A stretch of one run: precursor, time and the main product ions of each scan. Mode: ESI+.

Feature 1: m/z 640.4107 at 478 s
87.048:0.11,417.245:0.02,475.285:0.02,617.408:0.08,617.914:0.05,618.407:0.03,636.935:0.02,637.190:0.03,637.432:0.12,637.686:0.10,637.935:0.11,638.184:0.03,638.435:0.03,640.410:1.00

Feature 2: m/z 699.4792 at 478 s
115.077:0.01,117.094:0.05,175.135:0.02,233.177:0.02,679.459:0.01,695.968:0.06,696.220:0.09,696.471:0.08,696.721:0.04,696.971:0.02,697.220:0.02,697.461:0.02,697.967:0.01,699.478:1.00

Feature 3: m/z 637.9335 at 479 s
87.048:1.00,117.096:0.21,203.129:0.11,438.288:0.12,554.383:0.10,612.424:0.10,617.406:0.24,617.908:0.31,621.433:0.10,634.415:0.15,635.150:0.12,635.415:0.21,636.430:0.10,637.930:0.53

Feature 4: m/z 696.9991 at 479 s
117.095:0.69,157.126:0.39,175.136:1.00,186.128:0.35,233.177:0.43,389.249:0.62,447.294:0.46,467.318:0.47,475.307:0.36,505.336:0.53,563.372:0.36,693.463:0.49,694.462:0.42,695.476:0.85

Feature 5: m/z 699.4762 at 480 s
117.094:0.04,157.105:0.02,175.137:0.05,186.125:0.03,447.293:0.03,505.338:0.02,685.456:0.02,695.968:0.10,696.223:0.10,696.473:0.12,696.723:0.08,696.974:0.04,697.461:0.03,699.478:1.00

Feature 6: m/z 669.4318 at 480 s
87.049:0.12,115.078:0.02,117.094:0.05,175.136:0.03,186.129:0.03,203.133:0.04,233.179:0.03,447.296:0.02,496.331:0.03,525.856:0.02,646.431:0.04,646.933:0.03,666.446:0.02,669.432:1.00

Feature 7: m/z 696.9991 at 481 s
115.081:0.34,117.095:1.00,175.136:0.59,233.174:0.64,409.265:0.37,447.294:0.59,467.311:0.38,505.337:0.41,525.351:0.36,563.376:0.32,679.459:0.35,693.449:0.39,694.459:0.35,695.472:0.90

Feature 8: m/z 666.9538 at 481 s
87.048:1.00,117.095:0.15,175.136:0.14,203.133:0.17,233.177:0.14,417.246:0.16,646.430:0.36,646.938:0.30,647.426:0.18,663.203:0.16,663.448:0.58,663.699:0.44,663.951:0.25,664.452:0.32

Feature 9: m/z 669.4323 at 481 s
87.049:0.15,88.052:0.01,115.077:0.02,117.094:0.02,157.127:0.02,175.136:0.01,203.131:0.03,255.157:0.01,438.293:0.02,467.310:0.02,646.432:0.05,646.933:0.04,647.432:0.02,669.432:1.00

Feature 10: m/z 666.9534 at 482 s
87.049:1.00,115.079:0.12,117.095:0.16,175.136:0.10,203.131:0.20,371.248:0.11,646.420:0.33,646.933:0.18,663.447:0.66,663.699:0.35,663.950:0.29,664.098:0.10,664.442:0.19,665.438:0.15

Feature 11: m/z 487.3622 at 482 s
485.344:0.06,485.384:0.09,487.362:1.00

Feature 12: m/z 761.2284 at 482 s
117.094:0.59,175.136:0.58,380.249:0.61,409.268:0.78,438.290:0.84,447.295:0.69,467.311:1.00,496.334:0.90,505.336:0.56,525.353:0.73,583.395:0.53,621.417:0.55,679.458:0.63,737.504:0.66

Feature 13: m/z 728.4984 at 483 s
87.048:0.02,115.079:0.02,117.096:0.08,157.126:0.02,175.137:0.06,186.129:0.03,233.179:0.05,255.164:0.02,291.222:0.02,313.205:0.02,487.331:0.02,563.383:0.02,621.415:0.02,728.499:1.00

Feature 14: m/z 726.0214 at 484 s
87.046:0.32,117.096:0.90,157.107:0.44,175.137:1.00,186.127:0.26,233.178:0.82,429.286:0.23,431.279:0.22,447.290:0.23,487.329:0.35,563.378:0.22,722.494:0.29,722.993:0.46,724.005:0.26

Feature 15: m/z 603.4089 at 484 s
157.126:0.05,600.410:0.03,601.068:0.05,601.388:0.04,603.409:1.00

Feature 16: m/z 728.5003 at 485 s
87.048:0.04,115.080:0.02,117.095:0.07,133.091:0.02,175.137:0.07,186.128:0.02,233.172:0.02,313.202:0.02,389.254:0.03,447.308:0.02,505.333:0.03,726.483:0.02,726.995:0.02,728.501:1.00

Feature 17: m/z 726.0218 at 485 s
87.048:0.51,115.078:0.64,117.095:1.00,175.137:0.59,186.128:0.47,233.179:0.56,389.251:0.32,487.327:0.35,505.341:0.34,722.498:0.42,722.987:0.31,723.468:0.42,723.979:0.50,724.500:0.59

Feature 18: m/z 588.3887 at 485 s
157.126:0.08,460.813:0.04,519.263:0.13,520.263:0.06,565.384:0.05,565.882:0.06,588.387:1.00

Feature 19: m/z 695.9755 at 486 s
81.038:0.13,87.048:1.00,117.096:0.29,175.135:0.13,203.131:0.33,261.171:0.19,417.258:0.13,675.449:0.31,675.950:0.17,692.461:0.17,692.975:0.18,693.465:0.15,694.459:0.14,695.972:0.53

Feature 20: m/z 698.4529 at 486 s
87.048:0.18,117.095:0.03,145.091:0.02,203.133:0.03,475.288:0.02,675.458:0.03,675.953:0.03,676.458:0.02,695.724:0.03,695.968:0.08,696.223:0.09,696.470:0.11,696.723:0.04,698.455:1.00

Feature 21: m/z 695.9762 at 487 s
87.048:1.00,117.095:0.25,175.139:0.18,203.131:0.19,233.181:0.22,359.206:0.14,417.258:0.15,447.295:0.15,525.355:0.13,554.375:0.13,675.461:0.29,675.947:0.22,693.467:0.14,695.975:0.36

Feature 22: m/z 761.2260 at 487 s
117.094:0.56,175.136:0.55,380.250:0.63,409.271:0.90,438.291:0.81,447.296:0.75,467.312:0.90,496.332:0.84,525.352:0.64,554.376:0.53,621.418:0.56,679.465:0.52,757.521:0.66,758.026:1.00

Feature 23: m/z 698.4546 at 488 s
87.048:0.20,145.090:0.02,203.133:0.06,417.245:0.02,533.330:0.02,675.449:0.05,675.944:0.04,676.460:0.03,695.731:0.03,695.967:0.05,696.224:0.06,696.474:0.07,696.721:0.05,698.453:1.00

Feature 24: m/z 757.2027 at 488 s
117.095:0.98,175.137:0.79,233.177:0.64,380.250:0.62,389.253:0.72,438.290:1.00,447.296:0.74,467.310:0.68,496.333:0.71,505.334:0.67,525.354:0.69,563.378:0.66,621.421:0.83,737.500:0.76

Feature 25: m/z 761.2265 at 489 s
117.095:0.28,175.136:0.24,380.248:0.25,409.270:0.33,438.291:0.42,447.296:0.30,467.312:0.39,496.328:0.36,525.350:0.24,621.419:0.22,679.462:0.23,757.517:0.69,758.022:1.00,758.522:0.49

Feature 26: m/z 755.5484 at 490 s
117.096:1.00,157.125:0.37,175.138:0.88,233.178:0.63,409.269:0.47,438.292:0.34,447.297:0.62,467.312:0.52,496.336:0.38,505.334:0.39,525.350:0.43,563.380:0.34,621.423:0.44,737.501:0.48

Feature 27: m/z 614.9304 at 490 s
99.085:0.32,115.080:0.38,157.126:0.46,184.889:0.40,522.757:0.27,611.378:0.44,611.891:1.00,612.411:0.94,612.916:0.98,613.414:0.39

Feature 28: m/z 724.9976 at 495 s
81.036:0.11,87.049:1.00,117.095:0.10,157.127:0.10,175.135:0.15,186.131:0.10,203.131:0.15,233.181:0.10,721.489:0.27,721.741:0.22,721.992:0.25,722.244:0.14,722.494:0.14,723.474:0.11

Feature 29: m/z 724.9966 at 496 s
87.049:1.00,115.080:0.10,117.095:0.26,175.136:0.31,186.128:0.10,203.130:0.17,229.143:0.09,341.197:0.09,704.986:0.10,705.477:0.10,721.490:0.17,721.733:0.15,721.983:0.30,722.234:0.14

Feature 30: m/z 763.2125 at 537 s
115.079:0.63,117.095:0.98,175.137:1.00,186.129:0.68,409.272:0.55,438.293:0.93,447.302:0.65,467.312:0.67,467.816:0.65,496.334:0.83,505.334:0.67,554.372:0.57,563.379:0.50,737.502:0.76

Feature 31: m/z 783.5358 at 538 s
87.048:0.33,117.094:0.28,175.138:0.19,203.131:0.15,233.176:0.16,380.248:0.17,409.270:0.16,438.286:0.36,467.814:0.17,496.333:0.27,496.832:0.21,563.382:0.18,679.454:0.17,783.538:1.00

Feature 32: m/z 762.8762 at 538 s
99.086:0.62,117.095:1.00,175.136:1.00,233.176:0.60,273.183:0.43,380.247:0.68,389.248:0.70,409.268:0.43,438.287:0.59,447.294:0.87,467.312:0.49,525.349:0.50,621.415:0.67,680.459:0.47

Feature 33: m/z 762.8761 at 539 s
117.095:0.96,157.123:0.48,175.136:1.00,233.181:0.45,380.251:0.59,409.267:0.45,438.287:0.63,447.294:0.61,467.308:0.73,505.335:0.59,525.352:0.80,563.369:0.69,737.503:0.58,738.501:0.50

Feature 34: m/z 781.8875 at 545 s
87.050:1.00,115.079:0.67,117.095:0.97,175.136:0.98,186.128:0.94,233.178:0.73,389.254:0.83,409.272:0.76,467.310:0.68,496.330:0.87,525.354:0.75,679.473:0.76,737.501:0.76,779.208:0.83

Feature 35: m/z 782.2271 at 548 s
87.049:1.00,117.095:0.91,157.125:0.80,175.138:0.68,233.176:0.76,389.255:0.83,409.271:0.99,467.307:0.94,496.335:0.80,563.377:0.62,679.464:0.75,737.512:0.77,778.885:0.63,779.541:0.62

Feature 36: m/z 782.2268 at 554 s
115.080:0.40,117.095:1.00,175.134:0.66,233.179:0.41,380.252:0.39,438.294:0.57,447.295:0.51,467.312:0.81,496.337:0.51,505.335:0.44,525.352:0.44,563.376:0.53,621.422:0.49,679.461:0.40

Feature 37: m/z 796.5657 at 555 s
108.091:0.40,115.079:0.38,117.095:0.88,157.126:0.36,175.136:0.38,233.178:0.39,431.782:0.33,460.302:0.39,491.326:0.31,496.836:0.46,547.369:0.33,583.907:0.31,679.463:0.33,793.495:1.00

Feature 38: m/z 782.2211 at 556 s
117.095:1.00,175.136:0.58,389.255:0.56,409.270:0.47,438.292:0.55,447.297:0.49,467.314:0.75,467.809:0.38,496.334:0.41,505.336:0.43,525.351:0.62,583.391:0.37,679.461:0.57,737.500:0.71

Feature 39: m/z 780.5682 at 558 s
117.095:0.76,175.137:0.88,380.250:0.59,389.252:0.78,409.267:0.53,438.290:1.00,438.792:0.51,447.292:0.80,467.310:0.81,505.337:0.50,525.355:0.89,563.376:0.54,621.423:0.58,737.503:0.68

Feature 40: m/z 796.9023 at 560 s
87.049:0.47,117.095:1.00,157.123:0.43,175.137:0.58,389.254:0.44,402.262:0.42,409.267:0.45,438.292:0.47,460.300:0.44,496.332:0.47,518.352:0.45,737.503:0.50,793.497:0.96,794.496:0.43

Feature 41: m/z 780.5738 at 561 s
117.094:1.00,175.137:0.52,380.248:0.50,389.255:0.48,409.272:0.54,438.290:0.80,438.794:0.47,447.294:0.44,467.315:0.73,496.835:0.42,505.334:0.51,525.355:0.61,554.371:0.48,737.506:0.58

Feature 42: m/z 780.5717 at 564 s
117.096:0.95,175.137:1.00,389.255:0.63,409.272:0.76,438.795:0.54,447.294:0.65,467.313:0.59,496.332:0.85,505.338:0.62,525.355:0.76,554.375:0.63,563.379:0.62,679.463:0.54,737.504:0.57

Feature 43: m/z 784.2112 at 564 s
117.095:0.26,175.137:0.17,409.269:0.24,438.291:0.25,438.792:0.13,447.294:0.18,467.308:0.28,496.333:0.24,505.337:0.13,525.353:0.27,525.854:0.14,679.465:0.14,737.504:0.21,784.210:1.00

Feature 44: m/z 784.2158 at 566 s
117.095:0.24,175.137:0.17,186.128:0.19,409.270:0.20,438.293:0.17,467.312:0.27,496.334:0.28,505.337:0.15,525.353:0.22,554.372:0.17,583.400:0.17,679.463:0.21,737.500:0.20,784.211:1.00

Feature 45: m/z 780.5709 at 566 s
117.096:0.81,175.137:0.68,186.128:0.72,233.177:0.65,389.252:0.58,409.268:0.76,438.290:1.00,447.296:0.73,467.310:0.83,496.336:0.92,505.336:0.60,525.354:0.63,679.462:0.64,737.503:0.67

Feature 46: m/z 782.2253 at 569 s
117.095:1.00,175.137:0.79,389.253:0.80,409.270:0.60,438.292:0.82,447.295:0.71,467.311:0.80,496.334:0.72,525.350:0.72,554.373:0.67,563.378:0.60,621.423:0.74,679.461:0.71,737.502:0.86

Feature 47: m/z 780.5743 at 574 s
117.095:0.79,175.136:0.74,389.251:0.66,409.270:0.84,438.288:1.00,447.296:0.83,467.310:0.95,496.332:0.87,505.333:0.72,525.355:0.77,563.375:0.57,621.417:0.58,679.463:0.63,737.502:0.70

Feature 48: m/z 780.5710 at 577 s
117.095:0.73,233.178:0.54,389.251:0.57,409.271:0.66,438.291:0.79,447.293:0.76,467.312:1.00,496.330:0.98,505.333:0.59,525.354:0.80,554.375:0.66,563.375:0.65,679.462:0.60,737.501:0.70

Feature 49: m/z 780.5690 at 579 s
117.095:0.82,175.136:0.55,389.252:0.61,409.269:0.53,438.291:0.85,447.295:0.67,467.313:0.76,496.332:1.00,505.335:0.51,525.352:0.63,554.375:0.55,621.418:0.60,679.460:0.71,737.500:0.60

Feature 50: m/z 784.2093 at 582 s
380.249:0.13,409.271:0.23,438.290:0.23,447.295:0.17,467.311:0.24,467.813:0.15,496.334:0.20,505.339:0.16,525.353:0.18,554.372:0.19,621.423:0.14,679.463:0.16,737.504:0.17,784.211:1.00

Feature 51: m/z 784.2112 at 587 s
117.096:0.17,380.249:0.17,389.252:0.14,409.270:0.21,438.291:0.23,467.312:0.29,467.812:0.13,496.332:0.23,525.357:0.21,554.373:0.15,563.376:0.13,583.394:0.16,737.504:0.17,784.212:1.00

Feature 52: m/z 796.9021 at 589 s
99.085:0.64,117.096:1.00,137.109:0.55,157.127:0.79,175.137:0.96,233.179:0.59,409.269:0.48,438.289:0.68,447.292:0.54,467.310:0.91,496.332:0.72,583.410:0.48,793.493:0.77,794.517:0.66

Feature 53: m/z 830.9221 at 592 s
99.085:0.84,115.080:0.59,117.094:1.00,157.127:0.75,175.135:0.90,233.177:0.78,409.267:0.80,424.276:0.64,482.320:0.59,496.340:0.63,505.339:0.67,511.328:0.66,569.884:0.57,737.498:0.86

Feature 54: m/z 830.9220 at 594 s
87.047:0.38,115.080:0.48,117.095:1.00,157.126:0.46,175.136:0.95,186.128:0.30,233.179:0.36,424.278:0.28,453.297:0.38,467.316:0.41,511.337:0.40,540.362:0.30,563.376:0.32,795.552:0.29

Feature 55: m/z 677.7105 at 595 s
99.083:0.16,117.095:0.20,175.139:0.16,380.253:0.17,389.252:0.14,438.292:0.13,467.312:0.22,467.815:0.16,554.373:0.19,563.379:0.15,583.397:0.12,675.451:0.34,675.947:0.15,677.710:1.00

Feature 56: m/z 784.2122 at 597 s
117.095:0.16,175.136:0.12,380.251:0.14,389.253:0.14,409.269:0.13,438.291:0.23,447.296:0.16,467.313:0.19,496.333:0.21,496.835:0.13,525.354:0.16,583.396:0.12,737.503:0.15,784.209:1.00

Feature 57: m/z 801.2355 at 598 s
99.085:0.21,117.095:0.28,175.137:0.36,438.290:0.26,467.315:0.28,505.335:0.22,554.369:0.21,621.417:0.22,679.455:0.21,798.218:0.81,798.553:1.00,798.880:0.94,799.219:0.31,799.553:0.28

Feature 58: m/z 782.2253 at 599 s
117.094:0.78,175.135:0.74,380.250:0.58,389.255:0.60,409.267:0.60,438.291:0.69,447.293:0.74,467.310:1.00,496.332:0.90,505.335:0.54,525.353:0.65,621.420:0.74,679.461:0.70,737.503:0.70

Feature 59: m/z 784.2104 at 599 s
117.094:0.16,380.247:0.17,389.252:0.16,409.268:0.17,409.768:0.12,438.292:0.23,447.295:0.15,467.309:0.25,496.330:0.24,496.830:0.14,525.353:0.16,554.372:0.15,737.502:0.12,784.211:1.00

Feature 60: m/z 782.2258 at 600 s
117.096:0.98,175.137:0.80,380.249:0.69,389.251:0.60,409.269:0.70,438.291:0.99,447.294:0.95,467.313:1.00,496.332:0.82,554.373:0.58,563.375:0.72,621.418:0.71,679.463:0.70,737.504:0.68

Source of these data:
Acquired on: impact
Study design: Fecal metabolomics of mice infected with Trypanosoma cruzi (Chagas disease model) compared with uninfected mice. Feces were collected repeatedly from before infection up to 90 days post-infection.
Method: LC-MS C18 positive ESI, maXis Impact
Run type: blank
Tags: Chagas, fecal, Trypanosoma cruzi
